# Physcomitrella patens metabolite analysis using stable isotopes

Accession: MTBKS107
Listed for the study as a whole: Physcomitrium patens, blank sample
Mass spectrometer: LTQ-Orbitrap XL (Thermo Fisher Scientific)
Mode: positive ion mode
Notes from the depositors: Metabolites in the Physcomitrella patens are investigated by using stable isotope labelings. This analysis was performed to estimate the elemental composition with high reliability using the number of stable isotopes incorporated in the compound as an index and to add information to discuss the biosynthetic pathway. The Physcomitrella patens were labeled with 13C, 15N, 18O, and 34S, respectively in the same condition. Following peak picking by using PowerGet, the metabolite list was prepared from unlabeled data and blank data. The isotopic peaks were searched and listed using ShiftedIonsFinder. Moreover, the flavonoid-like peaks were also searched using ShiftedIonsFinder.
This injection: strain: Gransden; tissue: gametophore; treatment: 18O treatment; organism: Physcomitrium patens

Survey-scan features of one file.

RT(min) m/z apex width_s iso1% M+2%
18.41 275.191 2.3e5 11 - -
18.41 744.293 1.8e5 18 - -
18.41 295.122 1.8e5 9 - -
18.41 488.270 1.4e5 8 - -
18.41 250.154 1.3e5 11 - -
18.41 311.195 1.3e5 8 - -
18.41 344.228 1.3e5 11 - -
18.44 248.149 2.4e5 11 14 -
18.44 385.113 1.8e5 11 19 -
18.44 225.149 1.6e5 10 - -
18.46 393.176 2.6e5 11 18 -
18.46 395.180 2.2e5 11 18 26
18.46 145.122 1.5e5 11 - -
18.46 301.071 1.4e5 13 - -
18.46 825.374 1.2e5 8 - -
18.49 337.092 6.2e5 17 15 20
18.49 319.081 4.1e5 17 19 24
18.49 596.234 3.3e5 17 25 27
18.49 762.245 2.9e5 9 27 59
18.49 594.229 2.7e5 17 26 -
18.49 621.166 2.4e5 9 32 30
18.49 233.081 1.8e5 17 - -
18.49 418.069 1.2e5 12 - -
18.49 603.156 1.2e5 9 25 28
18.52 400.181 3.6e5 11 19 -
18.52 427.206 3.3e5 15 - -
18.52 428.213 3.2e5 9 - -
18.52 387.129 1.6e5 12 - -
18.52 664.202 1.4e5 9 - -
18.52 365.144 1.2e5 11 - -
18.52 662.198 1.2e5 9 - -
18.55 425.202 2.7e5 17 22 -
18.55 466.171 1.5e5 11 25 64
18.55 429.211 1.3e5 12 - -
18.58 477.190 5.8e5 14 19 13
18.58 478.182 2.1e5 12 36 78
18.58 367.160 2.0e5 17 17 -
18.58 294.861 1.5e5 11 60 -
18.58 275.142 1.2e5 7 - -
18.58 332.134 1.2e5 9 - -
18.61 371.302 2.2e5 10 25 -
18.61 391.198 1.2e5 9 - -
18.64 206.652 5.7e5 8 - -
18.64 346.138 5.4e5 12 19 -
18.64 245.186 4.5e5 8 8 -
18.64 187.653 2.5e5 8 - -
18.64 327.107 1.9e5 10 - -
18.67 392.710 7.0e5 10 47 -
18.67 534.212 6.8e5 13 23 6
18.67 423.143 4.6e5 8 17 -
18.67 130.065 3.7e5 10 - -
18.67 207.658 3.2e5 8 38 -
18.67 578.227 2.7e5 8 25 47
18.67 165.055 2.6e5 10 10 -
18.67 224.176 2.4e5 8 - -
18.67 738.408 1.8e5 7 - -
18.67 448.284 1.7e5 10 28 43
18.67 309.097 1.7e5 10 - -
18.67 126.103 1.7e5 8 - -
18.67 365.723 1.2e5 7 - -
18.70 784.413 3.5e5 10 43 34
18.70 207.162 2.8e5 14 - -
18.70 206.664 2.8e5 8 - -
18.70 206.647 2.1e5 10 34 -
18.70 774.291 2.0e5 20 43 98
18.70 206.666 1.7e5 10 28 -
18.70 671.413 1.7e5 8 32 -
18.70 406.708 1.7e5 8 28 -
18.70 412.316 1.4e5 8 - -
18.70 551.702 1.4e5 7 42 -
18.70 410.242 1.3e5 7 - -
18.70 572.201 1.3e5 21 32 -
18.70 411.244 1.2e5 7 - -
18.72 410.181 7.2e5 10 - -
18.72 408.177 6.6e5 10 20 -
18.72 738.280 5.7e5 15 40 98
18.72 756.292 2.8e5 8 30 68
18.72 391.720 2.1e5 8 45 -
18.72 574.205 1.8e5 19 26 41
18.72 459.191 1.7e5 10 - -
18.72 778.299 1.5e5 17 35 36
18.72 772.286 1.5e5 22 50 -
18.72 542.702 1.2e5 7 - -
18.75 191.070 4.6e5 10 14 -
18.75 742.289 4.3e5 15 39 76
18.75 760.300 1.7e5 8 32 63
18.75 262.119 1.6e5 10 - -
18.75 388.160 1.5e5 10 - -
18.78 492.186 5.2e5 12 44 -
18.78 493.188 4.5e5 12 48 -
18.78 494.190 3.4e5 12 47 -
18.78 401.108 3.2e5 12 17 26
18.78 295.165 2.9e5 8 - -
18.78 495.192 2.3e5 12 44 -
18.78 371.134 2.1e5 10 21 -
18.78 418.134 2.1e5 12 23 28
18.78 310.092 1.9e5 12 - -
18.78 348.148 1.5e5 13 - -
18.78 403.201 1.3e5 8 - -
18.81 332.218 1.7e5 8 - -
18.81 448.160 1.2e5 11 - -
18.84 446.156 1.7e5 10 - -
18.84 393.176 1.4e5 11 16 -
18.84 516.198 1.2e5 10 23 -
18.84 294.101 1.2e5 8 - -
18.86 390.655 4.5e5 8 36 -
18.86 436.160 1.9e5 8 39 20
18.86 297.158 1.3e5 8 - -
18.89 424.172 5.1e5 11 18 -
18.89 296.165 2.2e5 8 23 -
18.89 191.143 1.7e5 8 - -
18.89 296.155 1.5e5 8 - -
18.91 345.278 5.0e5 8 16 33
18.91 426.176 3.7e5 9 20 -
18.91 372.297 3.6e5 9 - -
18.91 770.270 3.1e5 9 48 105
18.91 774.280 2.9e5 8 38 99
18.91 778.288 2.1e5 9 44 77
18.91 156.151 1.8e5 11 - -
18.94 372.650 6.9e5 11 36 -
18.94 261.087 3.5e5 11 15 21
18.94 155.159 1.7e5 8 - -
18.96 155.152 4.2e5 7 - -
18.96 155.157 4.1e5 7 - -
18.96 594.230 3.4e5 13 26 90
18.96 411.728 2.3e5 10 38 -
18.96 206.661 2.0e5 7 - -
18.96 598.238 1.4e5 11 28 -
18.96 307.175 1.2e5 8 - -
18.99 428.176 7.2e5 11 19 11
18.99 411.150 3.4e5 11 14 10
18.99 585.725 1.6e5 7 39 -
18.99 583.720 1.4e5 7 60 -
19.02 584.723 1.9e5 7 53 -
19.02 459.129 1.2e5 9 - -
19.05 300.199 2.2e5 10 27 -
19.05 302.207 2.1e5 9 - -
19.08 423.143 5.5e5 11 14 -
19.08 373.296 3.4e5 9 22 -
19.08 343.175 2.6e5 9 20 -
19.08 345.179 1.6e5 9 - -
19.11 535.143 5.5e5 13 26 17
19.11 548.161 3.8e5 13 25 71
19.11 274.238 2.3e5 9 18 28
19.11 513.124 1.9e5 11 18 66
19.11 552.170 1.7e5 11 23 14
19.11 395.097 1.6e5 13 18 -
19.14 376.223 3.9e5 11 17 -
19.14 265.155 2.3e5 9 - -
19.14 388.254 1.9e5 9 15 -
19.14 378.227 1.9e5 11 29 -
19.14 726.281 1.4e5 9 41 87
19.17 418.161 4.2e5 11 22 -
19.17 420.165 3.8e5 9 21 -
19.17 422.169 2.3e5 9 21 -
19.17 424.174 2.3e5 9 17 -
19.20 295.086 3.4e5 9 - -
19.20 260.258 1.9e5 11 - -
19.20 346.197 1.2e5 9 - -
19.20 558.709 1.2e5 9 51 -
19.23 374.145 4.6e5 11 18 20
19.23 302.123 1.4e5 11 - -
19.23 403.160 1.2e5 11 18 -
19.26 328.103 3.4e5 13 18 -
19.26 410.166 2.7e5 14 18 20
19.26 330.107 2.5e5 13 15 30
19.26 375.129 2.4e5 14 16 18
19.29 381.139 4.3e5 9 19 10
19.29 398.166 2.4e5 9 15 -
19.29 363.129 2.3e5 11 - -
19.29 784.266 1.2e5 9 28 27
19.32 310.109 1.6e5 23 21 -
19.32 472.208 1.2e5 9 - -
19.35 217.097 7.6e5 11 13 -
19.35 358.197 1.2e5 11 - -
19.38 130.159 6.6e5 11 6 -
19.38 714.306 2.1e5 15 32 72
19.38 712.301 1.7e5 15 38 -
19.38 385.190 1.7e5 9 - -
19.41 245.186 4.1e5 9 13 -
19.41 669.277 2.5e5 9 32 100
19.41 673.285 1.9e5 11 37 86
19.41 677.294 1.2e5 11 31 70
19.41 530.215 1.2e5 9 29 37
19.47 261.087 7.4e5 11 16 15
19.47 259.202 6.6e5 9 16 -
19.47 411.092 3.5e5 11 19 19
19.50 622.213 2.9e5 10 30 30
19.50 620.209 2.2e5 10 34 -
19.50 548.161 1.3e5 13 18 67
19.53 302.123 3.9e5 10 13 -
19.53 242.102 3.3e5 11 12 -
19.53 260.113 1.9e5 11 - -
19.53 377.146 1.3e5 10 - -
19.57 384.187 4.4e5 9 - -
19.57 367.160 3.9e5 9 19 9
19.57 249.061 3.5e5 13 13 -
19.57 317.123 2.8e5 9 15 -
19.57 260.258 1.4e5 11 - -
19.57 335.135 1.2e5 15 - -
